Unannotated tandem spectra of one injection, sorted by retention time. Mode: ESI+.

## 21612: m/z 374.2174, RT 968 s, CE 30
strong (>30%): 86.935 88.112 143.825 169.087

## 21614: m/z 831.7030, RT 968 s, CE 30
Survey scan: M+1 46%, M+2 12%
strong (>30%): 184.073 250.253 588.571
medium (5-30%): 238.253 268.263 356.353 576.572 590.586 606.582 768.636
weak (<5%): 185.077 233.225 251.257 589.575 607.583

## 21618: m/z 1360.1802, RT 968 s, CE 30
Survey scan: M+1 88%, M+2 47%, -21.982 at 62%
strong (>30%): 691.584
medium (5-30%): 167.315 692.596 1214.359

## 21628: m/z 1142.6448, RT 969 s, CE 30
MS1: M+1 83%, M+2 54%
strong (>30%): 119.085
medium (5-30%): 120.090 133.065 135.082 180.112 613.305 614.310 696.384

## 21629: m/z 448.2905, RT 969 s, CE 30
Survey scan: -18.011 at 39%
strong (>30%): 59.061 88.112
medium (5-30%): 102.128 196.151

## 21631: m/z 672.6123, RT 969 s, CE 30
strong (>30%): 74.103 89.060 113.060 114.063 133.086 176.976 231.269 511.825

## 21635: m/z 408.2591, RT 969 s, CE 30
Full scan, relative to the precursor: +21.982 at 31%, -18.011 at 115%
strong (>30%): 57.053 59.944 97.064 294.275

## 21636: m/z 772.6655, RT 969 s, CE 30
strong (>30%): 184.073
weak (<5%): 86.096 631.566

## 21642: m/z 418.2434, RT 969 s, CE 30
strong (>30%): 88.112 102.127 183.045 224.002 273.279 288.331

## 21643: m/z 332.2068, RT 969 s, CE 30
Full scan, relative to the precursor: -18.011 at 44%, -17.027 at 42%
strong (>30%): 57.630 131.071 169.087

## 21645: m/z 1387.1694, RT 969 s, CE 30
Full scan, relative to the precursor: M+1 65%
strong (>30%): 325.275 436.858 445.355 473.064 577.555 644.044 948.039

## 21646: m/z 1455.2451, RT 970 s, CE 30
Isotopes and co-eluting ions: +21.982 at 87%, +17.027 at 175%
strong (>30%): 184.072 222.007 1222.554

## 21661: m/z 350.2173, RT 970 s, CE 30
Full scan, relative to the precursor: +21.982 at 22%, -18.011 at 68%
strong (>30%): 62.566 78.233 128.878 171.055 248.076

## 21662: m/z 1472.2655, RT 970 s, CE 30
strong (>30%): 325.275 615.571
medium (5-30%): 184.074 571.259

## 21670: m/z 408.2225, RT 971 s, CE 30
strong (>30%): 59.049 133.086 191.958 317.727

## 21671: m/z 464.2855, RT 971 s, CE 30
strong (>30%): 74.096 204.208
medium (5-30%): 248.071

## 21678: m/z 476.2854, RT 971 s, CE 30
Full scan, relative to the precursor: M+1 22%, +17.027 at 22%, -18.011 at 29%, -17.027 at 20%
strong (>30%): 59.060 73.000 91.126 95.876 128.067 147.178 154.076 196.785

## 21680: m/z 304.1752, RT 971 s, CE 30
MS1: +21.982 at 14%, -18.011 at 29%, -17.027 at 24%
strong (>30%): 54.091 59.277 153.318

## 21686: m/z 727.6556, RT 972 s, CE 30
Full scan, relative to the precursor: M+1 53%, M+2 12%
strong (>30%): 76.994 87.064 195.888 337.274 512.010

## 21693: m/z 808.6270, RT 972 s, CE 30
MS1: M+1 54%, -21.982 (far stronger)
strong (>30%): 808.626
medium (5-30%): 184.073
weak (<5%): 232.072

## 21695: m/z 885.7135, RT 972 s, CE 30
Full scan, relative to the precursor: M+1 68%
strong (>30%): 162.039 495.986 556.004

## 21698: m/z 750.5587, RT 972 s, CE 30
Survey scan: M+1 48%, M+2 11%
strong (>30%): 88.112
weak (<5%): 97.389 101.273 140.941 141.742 176.404 294.328

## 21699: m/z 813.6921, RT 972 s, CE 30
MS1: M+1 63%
strong (>30%): 184.073
medium (5-30%): 185.077
weak (<5%): 93.924 273.117 363.232

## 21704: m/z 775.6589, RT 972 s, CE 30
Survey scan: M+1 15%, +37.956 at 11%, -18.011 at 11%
strong (>30%): 184.073
medium (5-30%): 185.076
weak (<5%): 86.097 186.078 634.581

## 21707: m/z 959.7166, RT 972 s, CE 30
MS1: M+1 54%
strong (>30%): 204.170
medium (5-30%): 132.070 137.874 184.072 187.143 273.190 728.778

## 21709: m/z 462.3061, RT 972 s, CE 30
strong (>30%): 88.112 97.065 102.128 115.930 310.952

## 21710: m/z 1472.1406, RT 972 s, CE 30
strong (>30%): 325.274 615.570
medium (5-30%): 222.266 263.982 598.132 810.344 1061.454 1443.651

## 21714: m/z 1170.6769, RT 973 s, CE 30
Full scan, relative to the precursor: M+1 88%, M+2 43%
strong (>30%): 133.065 475.180 613.305 695.384 1134.535
medium (5-30%): 548.663 719.940 970.987

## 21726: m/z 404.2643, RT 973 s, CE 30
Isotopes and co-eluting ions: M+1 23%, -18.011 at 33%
strong (>30%): 88.112
medium (5-30%): 52.820 91.979 110.753

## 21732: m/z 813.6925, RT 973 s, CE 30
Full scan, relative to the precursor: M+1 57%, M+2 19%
strong (>30%): 184.073
weak (<5%): 86.096 185.077 201.955 420.966

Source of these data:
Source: Caenorhabditis elegans
MS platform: Thermo Orbitrap ID-X Tribrid
Study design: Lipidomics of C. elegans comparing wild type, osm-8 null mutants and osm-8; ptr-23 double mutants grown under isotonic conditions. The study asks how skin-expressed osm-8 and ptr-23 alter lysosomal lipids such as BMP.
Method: positive mode lipidomics, C18
Time: day 1 adult
Material: whole worms (day 1 adults)
Genotype: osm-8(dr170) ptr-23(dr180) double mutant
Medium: NGM plates with OP50, 51 mM NaCl
Data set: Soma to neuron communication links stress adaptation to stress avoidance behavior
